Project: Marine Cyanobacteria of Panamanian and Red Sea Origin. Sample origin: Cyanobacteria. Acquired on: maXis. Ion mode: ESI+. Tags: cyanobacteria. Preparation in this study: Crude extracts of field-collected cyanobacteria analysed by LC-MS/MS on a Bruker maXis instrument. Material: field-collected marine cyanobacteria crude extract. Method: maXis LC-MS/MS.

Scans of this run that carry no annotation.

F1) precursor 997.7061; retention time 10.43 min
259.167 46; 369.198 25; 413.271 27; 521.388 37; 536.357 25; 604.408 23; 605.407 31; 677.407 44; 703.416 25; 733.431 24; 735.438 39; 994.752 45; 995.596 36; 997.701 1000

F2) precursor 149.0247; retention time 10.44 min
105.955 84; 121.028 197; 122.029 58; 123.964 145; 133.960 44; 149.023 1000

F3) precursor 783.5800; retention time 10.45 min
184.074 760; 185.079 64; 186.078 21; 301.142 60; 391.283 140; 392.287 74; 393.298 1000; 394.301 218; 395.302 42; 413.266 654; 414.270 204; 415.272 24; 780.589 167; 781.593 109

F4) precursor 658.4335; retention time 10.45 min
219.139 69; 228.139 96; 246.150 164; 247.151 63; 256.134 46; 274.142 146; 292.154 198; 310.164 50; 374.157 44; 413.271 50; 427.272 54; 486.284 119; 487.281 76; 538.387 59; 546.302 61; 598.410 75; 599.406 64; 658.429 1000

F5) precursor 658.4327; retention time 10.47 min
201.126 34; 219.137 50; 228.138 83; 246.149 110; 247.136 33; 274.146 96; 292.155 181; 310.163 94; 314.138 41; 374.155 42; 426.262 55; 486.281 122; 487.291 37; 538.383 49; 546.300 45; 598.409 77; 599.406 59; 658.430 1000

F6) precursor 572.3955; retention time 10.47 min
147.116 44; 174.129 70; 182.189 137; 202.119 101; 202.144 44; 203.130 59; 220.137 59; 248.130 173; 266.141 72; 288.118 80; 317.169 43; 400.246 144; 401.248 58; 413.259 59; 460.266 84; 512.369 104; 513.378 53; 572.392 1000

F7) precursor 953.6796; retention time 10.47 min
135.118 77; 413.259 113; 551.184 58; 559.214 93; 560.230 90; 560.403 64; 561.204 70; 562.226 60; 567.216 54; 573.194 55; 627.200 54; 645.213 102; 647.218 61; 654.186 54; 837.513 64; 838.517 62; 950.640 61; 953.676 1000

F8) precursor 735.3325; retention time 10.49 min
184.074 117; 289.189 146; 397.138 149; 399.136 57; 408.156 107; 433.115 67; 591.315 306; 592.318 142; 593.313 124; 594.325 69; 627.291 391; 628.296 184; 629.288 254; 630.294 78; 635.367 51; 663.266 65; 665.266 62; 735.328 1000

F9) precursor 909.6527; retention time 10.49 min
133.089 32; 184.069 50; 283.020 52; 283.071 34; 311.258 33; 359.266 30; 367.324 36; 413.230 31; 546.413 33; 572.394 33; 628.250 35; 631.251 80; 651.520 30; 653.540 33; 905.622 39; 905.697 43; 907.541 32; 909.648 1000

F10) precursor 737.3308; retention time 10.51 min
184.073 64; 289.188 414; 397.138 237; 398.145 61; 399.137 107; 408.155 181; 410.152 64; 591.317 573; 592.320 210; 593.316 193; 594.315 94; 627.293 543; 628.299 215; 629.291 433; 630.294 106; 631.292 101; 735.328 672; 737.324 1000

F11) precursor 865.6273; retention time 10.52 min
125.004 27; 184.072 65; 185.084 28; 193.124 28; 223.166 27; 345.206 27; 371.932 31; 413.266 30; 486.386 24; 572.392 32; 589.237 61; 591.243 22; 739.510 33; 861.456 28; 861.664 28; 862.645 26; 863.488 28; 865.621 1000

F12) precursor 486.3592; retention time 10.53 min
109.100 7; 203.109 7; 219.156 8; 230.114 6; 244.093 8; 262.103 52; 263.107 16; 265.058 8; 266.139 19; 321.123 7; 374.229 112; 375.233 20; 376.238 9; 377.193 7; 413.258 5; 425.345 7; 425.907 7; 486.356 1000

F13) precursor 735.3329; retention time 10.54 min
137.058 69; 184.074 292; 289.188 282; 397.138 184; 408.151 240; 444.130 100; 591.315 511; 592.322 164; 593.316 174; 594.306 64; 627.293 514; 628.294 177; 629.291 286; 630.287 67; 631.292 67; 664.262 104; 733.610 71; 735.327 1000

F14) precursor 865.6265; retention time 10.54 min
134.110 46; 164.070 31; 184.074 59; 413.278 58; 473.404 31; 481.282 34; 486.353 44; 487.367 28; 557.224 34; 572.401 33; 573.397 41; 589.233 85; 590.234 58; 603.537 29; 861.556 35; 861.668 42; 862.530 34; 865.618 1000

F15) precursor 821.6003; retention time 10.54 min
176.831 25; 177.118 23; 184.074 521; 185.079 22; 196.074 37; 271.187 30; 355.280 39; 356.288 16; 357.133 25; 486.368 16; 495.299 23; 733.512 17; 737.461 21; 818.016 17; 818.595 23; 819.666 30; 819.698 43; 821.595 1000

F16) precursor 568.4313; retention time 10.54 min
119.049 398; 149.092 219; 157.099 269; 175.109 228; 202.124 703; 220.134 260; 230.117 316; 248.128 972; 259.209 226; 266.140 690; 378.261 299; 400.251 576; 460.267 365; 476.365 882; 477.369 224; 486.348 217; 512.371 258; 568.424 1000

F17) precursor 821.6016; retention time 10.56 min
123.088 23; 125.002 30; 184.074 743; 185.072 56; 198.975 22; 208.005 22; 312.227 24; 333.170 37; 337.102 46; 413.278 31; 486.352 40; 548.198 23; 586.416 23; 639.551 23; 749.816 26; 818.603 72; 819.614 34; 821.595 1000

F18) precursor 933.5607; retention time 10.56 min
203.176 41; 283.018 50; 347.100 70; 373.172 36; 379.143 56; 405.139 36; 411.211 54; 486.352 54; 591.222 37; 653.293 38; 657.343 171; 658.342 69; 679.324 85; 680.334 49; 929.573 41; 931.549 41; 931.727 59; 933.550 1000

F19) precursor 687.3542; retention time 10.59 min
184.073 107; 275.175 272; 289.183 84; 399.156 83; 410.168 123; 412.160 80; 498.334 78; 549.492 130; 579.316 288; 580.318 91; 581.315 116; 582.319 80; 615.294 291; 616.288 111; 617.296 278; 632.461 69; 685.449 128; 687.354 1000

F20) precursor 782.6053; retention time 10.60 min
125.001 34; 184.074 1000; 185.075 92; 186.076 22; 413.270 25; 496.366 23; 511.303 27; 591.312 22; 599.541 40; 600.531 21; 601.547 22; 639.532 33; 778.574 67; 779.494 25; 779.571 66; 780.589 311; 782.600 157

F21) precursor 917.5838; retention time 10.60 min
184.070 210; 239.227 120; 561.249 189; 565.226 124; 589.244 252; 590.249 206; 621.271 763; 622.271 374; 623.248 559; 624.246 132; 638.277 120; 639.278 311; 640.284 263; 642.257 177; 789.997 120; 868.868 122; 900.567 134; 917.578 1000

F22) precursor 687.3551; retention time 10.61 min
89.054 97; 164.146 101; 275.173 178; 284.150 130; 289.192 126; 357.071 121; 396.175 117; 399.161 153; 410.155 97; 543.349 101; 549.487 224; 579.315 313; 615.291 176; 616.285 117; 617.289 106; 684.561 97; 685.444 114; 687.349 1000

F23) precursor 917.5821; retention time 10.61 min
424.259 108; 543.850 113; 561.255 200; 562.247 101; 589.244 509; 620.263 85; 621.268 566; 622.273 226; 623.255 116; 624.249 181; 638.280 132; 639.282 366; 899.561 193; 900.558 115; 914.635 85; 915.520 120; 916.044 101; 917.579 1000

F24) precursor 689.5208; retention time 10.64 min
184.074 69; 310.098 12; 333.185 19; 401.218 17; 410.164 13; 436.236 15; 451.324 20; 464.153 17; 515.339 19; 520.335 12; 549.489 24; 580.346 17; 610.469 17; 632.451 32; 633.454 22; 687.352 44; 687.453 53; 689.515 1000

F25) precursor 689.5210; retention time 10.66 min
121.100 22; 149.082 20; 165.146 20; 184.075 109; 335.185 19; 383.205 36; 401.215 36; 497.396 20; 547.515 23; 548.497 20; 549.489 23; 551.499 27; 667.485 29; 668.478 26; 668.527 20; 686.575 25; 687.487 53; 689.517 1000

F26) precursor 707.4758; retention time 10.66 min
184.073 253; 197.078 61; 211.096 79; 251.109 51; 340.292 52; 406.289 42; 423.198 143; 427.106 48; 497.389 86; 519.367 94; 533.374 141; 563.505 55; 703.440 98; 704.458 53; 704.557 55; 705.452 78; 705.490 53; 707.470 1000

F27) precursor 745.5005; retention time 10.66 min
125.004 90; 184.073 1000; 185.078 82; 195.005 61; 296.166 71; 491.343 86; 492.348 62; 551.368 96; 573.345 79; 601.569 65; 685.474 143; 686.479 90; 742.475 68; 743.390 64; 743.481 68; 743.532 117; 743.604 68; 745.496 587

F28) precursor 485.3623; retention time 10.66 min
396.258 43; 482.430 68; 483.368 140; 485.359 1000

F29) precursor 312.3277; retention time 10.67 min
116.107 98; 121.101 45; 166.090 45; 209.119 32; 237.113 104; 255.127 55; 267.111 44; 271.260 43; 293.163 41; 312.325 1000

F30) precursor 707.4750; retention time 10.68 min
184.075 376; 197.080 72; 308.167 53; 423.199 171; 424.205 64; 425.211 58; 427.110 124; 498.382 64; 519.369 71; 520.368 60; 533.376 92; 534.383 74; 566.500 69; 704.548 56; 705.402 105; 705.446 62; 705.492 55; 707.471 1000

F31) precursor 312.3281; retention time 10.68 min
118.057 42; 130.123 54; 149.057 24; 228.238 37; 237.113 26; 255.128 30; 271.169 35; 278.266 35; 293.175 34; 312.326 1000

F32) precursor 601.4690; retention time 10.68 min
185.133 22; 223.148 17; 247.113 22; 273.186 17; 276.154 19; 313.275 23; 474.332 27; 598.447 16; 598.515 15; 599.267 25; 599.459 19; 601.465 1000

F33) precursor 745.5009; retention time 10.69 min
95.089 50; 146.986 50; 163.810 64; 166.170 56; 184.073 1000; 379.227 62; 380.221 47; 491.357 61; 529.355 74; 561.523 60; 601.532 58; 664.492 45; 685.471 46; 686.484 115; 741.558 79; 742.509 56; 743.475 61; 745.492 367

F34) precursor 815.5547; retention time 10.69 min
124.997 65; 146.984 65; 184.072 921; 185.075 117; 186.077 60; 207.102 76; 219.061 79; 537.248 667; 538.254 448; 539.268 92; 542.211 62; 627.529 153; 633.509 96; 639.040 74; 811.531 113; 812.616 74; 813.636 161; 815.549 1000

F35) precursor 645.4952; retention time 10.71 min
205.115 84; 217.133 114; 231.147 102; 312.314 60; 334.208 55; 387.252 98; 399.144 60; 516.158 66; 535.296 70; 536.293 84; 537.294 53; 571.268 422; 572.272 119; 573.262 116; 643.325 659; 643.453 62; 643.600 53; 645.494 1000

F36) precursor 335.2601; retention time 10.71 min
111.116 304; 128.107 260; 135.115 169; 137.132 139; 139.111 277; 140.111 193; 149.132 220; 163.145 155; 167.139 152; 228.119 196; 233.226 318; 261.222 385; 303.303 584; 321.317 1000; 333.167 1000; 333.275 304; 333.329 240; 335.258 287

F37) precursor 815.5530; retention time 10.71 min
184.073 522; 184.102 50; 185.077 48; 439.116 49; 536.246 43; 537.250 743; 538.250 416; 539.155 43; 539.251 57; 611.529 32; 634.523 34; 812.608 76; 813.608 45; 813.674 39; 815.545 1000

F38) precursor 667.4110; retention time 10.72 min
149.043 52; 225.041 54; 249.180 61; 289.188 245; 355.070 56; 359.029 68; 376.208 86; 401.171 98; 412.185 195; 429.088 106; 430.086 86; 559.373 104; 595.347 543; 596.350 168; 597.347 170; 598.351 51; 639.396 80; 667.406 1000

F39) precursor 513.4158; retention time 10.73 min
241.160 20; 471.791 29; 489.794 16; 511.268 14; 511.342 27; 511.374 28; 513.412 1000

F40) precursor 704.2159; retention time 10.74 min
223.063 520; 267.000 297; 281.052 365; 285.010 425; 297.083 235; 299.063 513; 341.017 257; 355.071 700; 356.071 312; 357.068 235; 359.028 347; 371.102 1000; 372.103 507; 373.099 484; 429.089 452; 445.122 652; 446.121 414; 447.120 251

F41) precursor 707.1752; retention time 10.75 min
184.073 13; 223.063 14; 225.055 13; 266.997 13; 281.051 12; 287.005 12; 355.072 20; 357.066 21; 359.029 15; 361.026 13; 371.101 30; 372.103 44; 373.100 37; 431.085 15; 445.122 16; 446.122 14; 448.120 12; 707.170 1000

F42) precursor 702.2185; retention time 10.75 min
223.064 525; 225.044 192; 267.000 210; 281.049 331; 285.011 539; 297.083 236; 299.061 507; 341.018 206; 355.070 713; 356.070 253; 359.027 351; 371.102 1000; 372.102 398; 373.098 286; 429.088 342; 445.121 630; 446.121 381; 447.119 218

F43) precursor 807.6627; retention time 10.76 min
125.001 29; 146.982 40; 184.074 1000; 185.075 117; 186.078 32; 196.074 43; 527.295 62; 633.354 28; 637.299 40; 638.308 34; 676.353 29; 694.376 30; 745.507 30; 749.418 34; 803.601 29; 804.591 35; 805.505 57; 807.656 287

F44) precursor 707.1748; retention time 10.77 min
184.073 33; 223.064 36; 224.068 18; 282.050 20; 299.063 21; 355.071 22; 356.073 35; 357.066 25; 360.027 18; 371.101 40; 372.101 40; 373.100 34; 445.120 20; 446.120 19; 447.118 21; 448.120 17; 705.362 17; 707.169 1000

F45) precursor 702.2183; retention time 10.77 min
223.063 374; 266.999 242; 281.052 286; 285.009 433; 289.188 491; 297.083 253; 299.060 473; 355.070 523; 356.069 266; 359.029 258; 371.101 1000; 410.170 324; 429.089 243; 445.119 586; 446.120 298; 593.333 575; 594.333 251; 629.307 379

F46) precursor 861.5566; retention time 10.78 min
149.059 128; 163.112 186; 415.175 735; 416.176 325; 471.238 1000; 472.240 232; 527.298 864; 528.303 326; 563.229 164; 637.299 352; 675.352 130; 693.362 466; 694.365 212; 731.411 271; 732.410 100; 749.423 453; 750.427 261; 861.551 140

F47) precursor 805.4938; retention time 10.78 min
163.111 241; 184.074 1000; 185.076 92; 205.127 88; 249.112 111; 267.122 94; 415.175 304; 471.235 214; 472.249 86; 527.298 377; 528.201 82; 528.304 157; 581.236 88; 619.294 83; 633.374 94; 637.300 219; 675.354 114; 693.363 94

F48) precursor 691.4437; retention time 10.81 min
143.142 70; 184.075 158; 205.085 145; 215.122 55; 223.095 53; 251.094 310; 252.098 48; 269.101 48; 323.118 80; 395.143 79; 519.298 64; 579.308 55; 631.418 111; 632.426 58; 679.384 89; 688.474 80; 689.496 42; 691.440 1000

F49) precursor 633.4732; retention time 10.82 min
142.059 32; 171.061 22; 334.206 16; 486.349 27; 507.330 25; 630.257 21; 631.421 28; 631.538 18; 633.470 1000

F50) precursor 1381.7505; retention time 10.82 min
399.153 64; 435.132 40; 437.129 26; 629.309 180; 630.314 78; 631.307 130; 632.309 57; 633.306 31; 673.360 56; 674.362 27; 675.360 58; 676.363 20; 701.368 1000; 702.370 383; 703.365 679; 704.368 242; 705.363 171; 706.363 41

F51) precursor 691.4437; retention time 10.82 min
184.073 121; 205.086 120; 215.122 75; 233.083 131; 251.092 417; 252.093 81; 269.103 99; 311.260 69; 325.165 80; 395.139 65; 407.169 73; 519.293 109; 579.310 63; 631.418 129; 679.388 131; 688.475 165; 689.489 89; 691.438 1000

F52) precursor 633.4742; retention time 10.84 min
112.055 17; 142.058 42; 155.070 29; 186.083 32; 230.111 29; 243.119 16; 277.140 19; 287.146 22; 369.263 12; 507.330 29; 576.394 17; 631.437 26; 633.470 1000

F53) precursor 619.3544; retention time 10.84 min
143.148 42; 199.108 40; 250.155 51; 279.233 124; 293.222 49; 307.152 49; 327.137 140; 329.136 62; 343.087 37; 381.332 39; 537.237 38; 549.312 37; 569.349 49; 583.367 46; 616.426 39; 617.390 35; 617.431 53; 619.352 1000

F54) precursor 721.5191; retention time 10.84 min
120.961 30; 135.118 40; 151.115 61; 184.074 116; 185.073 41; 186.084 33; 211.094 54; 213.112 29; 437.213 57; 533.378 59; 577.511 46; 578.526 34; 679.391 41; 718.460 29; 718.538 46; 719.340 33; 719.472 184; 721.518 1000

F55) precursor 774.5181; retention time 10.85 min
168.078 146; 184.074 444; 185.077 67; 242.152 86; 270.152 85; 277.107 92; 286.138 73; 288.155 162; 295.115 62; 316.153 68; 334.164 167; 335.168 84; 602.368 60; 654.467 75; 714.489 251; 715.494 102; 772.504 128; 774.512 1000

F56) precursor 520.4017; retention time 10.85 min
163.108 102; 175.148 81; 181.120 81; 190.120 106; 191.110 324; 208.059 62; 209.117 79; 250.145 275; 251.144 80; 271.155 66; 278.137 111; 296.150 79; 297.155 80; 478.311 62; 481.825 62; 517.374 129; 518.421 106; 520.398 1000

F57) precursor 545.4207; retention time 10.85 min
143.146 21; 155.068 29; 171.060 26; 180.115 28; 293.138 33; 333.171 42; 336.805 18; 404.668 27; 419.280 32; 459.323 32; 511.348 55; 528.492 32; 537.265 27; 542.421 22; 543.387 20; 545.419 1000

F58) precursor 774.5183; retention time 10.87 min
168.079 92; 184.074 237; 260.162 60; 270.143 75; 277.106 88; 288.160 83; 316.158 52; 334.164 193; 335.163 51; 352.177 56; 655.481 56; 658.427 58; 662.391 52; 714.488 147; 715.496 72; 771.523 56; 772.501 249; 774.511 1000

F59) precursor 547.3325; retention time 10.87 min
100.979 34; 142.061 68; 163.147 27; 199.098 34; 216.927 37; 280.229 31; 333.166 26; 362.947 30; 419.277 57; 475.368 28; 485.807 46; 510.048 30; 511.351 107; 512.351 54; 513.358 44; 530.446 31; 545.418 1000; 547.330 878

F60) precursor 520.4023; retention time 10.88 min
149.093 145; 173.096 103; 177.088 71; 191.105 309; 209.122 105; 232.136 90; 250.146 506; 251.144 66; 252.147 51; 260.131 61; 278.145 142; 296.152 140; 337.255 63; 397.290 55; 408.281 90; 477.313 64; 517.369 76; 520.399 1000

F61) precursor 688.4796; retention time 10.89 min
187.076 164; 205.085 148; 223.095 90; 233.081 181; 244.132 71; 251.092 391; 252.095 87; 262.143 78; 269.102 216; 290.140 79; 308.148 97; 325.161 110; 516.330 117; 519.297 136; 628.457 158; 631.418 111; 686.460 132; 688.476 1000

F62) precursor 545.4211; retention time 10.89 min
124.121 23; 142.058 16; 155.069 39; 171.062 53; 193.130 26; 257.255 18; 327.291 24; 333.165 26; 413.323 23; 419.271 72; 420.280 38; 511.346 55; 512.350 26; 538.264 16; 543.145 26; 543.389 33; 543.424 20; 545.418 1000

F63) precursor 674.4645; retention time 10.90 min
136.010 211; 138.068 204; 171.061 208; 182.084 194; 199.097 197; 250.146 244; 291.232 183; 322.204 298; 372.220 229; 529.387 201; 555.985 215; 591.384 226; 605.402 269; 655.510 276; 671.418 237; 672.496 254; 672.546 502; 674.456 1000

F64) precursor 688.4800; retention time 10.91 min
184.075 88; 189.093 62; 205.086 67; 233.080 94; 234.147 80; 251.092 378; 252.095 84; 269.100 76; 308.149 85; 516.329 152; 517.336 55; 519.293 80; 576.352 84; 628.452 109; 629.455 75; 631.419 61; 686.461 167; 688.476 1000

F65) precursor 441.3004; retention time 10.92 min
285.200 88; 399.611 82; 410.397 82; 441.300 1000

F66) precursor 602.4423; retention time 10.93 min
133.064 75; 161.061 255; 179.071 259; 189.055 205; 207.066 443; 225.077 1000; 226.080 83; 299.148 73; 321.132 190; 381.155 68; 433.257 355; 434.260 95; 489.314 110; 490.316 79; 493.277 232; 545.383 313; 546.383 85; 602.440 153

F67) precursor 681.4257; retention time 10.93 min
215.118 106; 306.134 94; 364.221 94; 379.208 120; 390.224 281; 519.362 176; 537.493 98; 573.387 669; 574.395 208; 609.363 111; 611.359 93; 654.416 93; 677.496 404; 678.496 236; 679.446 140; 679.495 127; 679.601 135; 681.423 1000

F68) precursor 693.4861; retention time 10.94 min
177.090 59; 184.074 162; 205.086 182; 206.091 68; 233.082 199; 234.086 60; 251.091 394; 252.097 104; 269.102 104; 284.152 63; 409.217 61; 631.428 118; 632.447 62; 690.488 89; 691.367 116; 691.440 1000; 691.515 138; 693.486 565

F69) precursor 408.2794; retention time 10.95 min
111.117 746; 125.129 447; 184.071 325; 216.125 289; 217.124 310; 237.102 239; 238.934 284; 239.120 1000; 240.123 289; 251.053 310; 251.120 848; 260.123 710; 269.129 883; 304.159 294; 405.210 208; 406.335 447; 406.394 198

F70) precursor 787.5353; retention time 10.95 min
184.075 507; 235.166 106; 254.155 95; 282.150 175; 300.158 265; 301.162 96; 318.171 243; 329.157 111; 346.166 348; 347.166 145; 364.183 109; 614.362 218; 666.470 133; 726.497 170; 727.500 205; 727.512 200; 785.510 95; 787.526 1000

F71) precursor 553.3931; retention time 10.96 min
266.145 28; 271.170 31; 550.073 50; 550.457 57; 550.623 51; 551.370 61; 551.495 30; 551.629 64; 553.389 1000

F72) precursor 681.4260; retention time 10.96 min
261.132 92; 277.227 89; 289.194 102; 290.134 88; 336.712 89; 365.110 105; 390.237 126; 391.223 102; 519.362 226; 520.362 92; 573.387 387; 574.395 197; 609.361 211; 611.363 149; 677.500 399; 678.494 303; 679.499 316; 681.422 1000

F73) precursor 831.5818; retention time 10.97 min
117.093 60; 132.159 58; 151.117 60; 184.074 1000; 235.163 61; 546.371 68; 551.256 86; 552.274 89; 553.279 164; 554.290 141; 555.289 93; 646.580 116; 647.571 66; 770.594 60; 828.600 75; 829.560 82; 829.626 113; 831.572 515

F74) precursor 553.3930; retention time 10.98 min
108.082 46; 113.133 43; 217.880 42; 537.256 36; 539.237 26; 550.341 34; 550.468 32; 550.505 39; 550.630 104; 551.371 149; 551.630 39; 553.390 1000
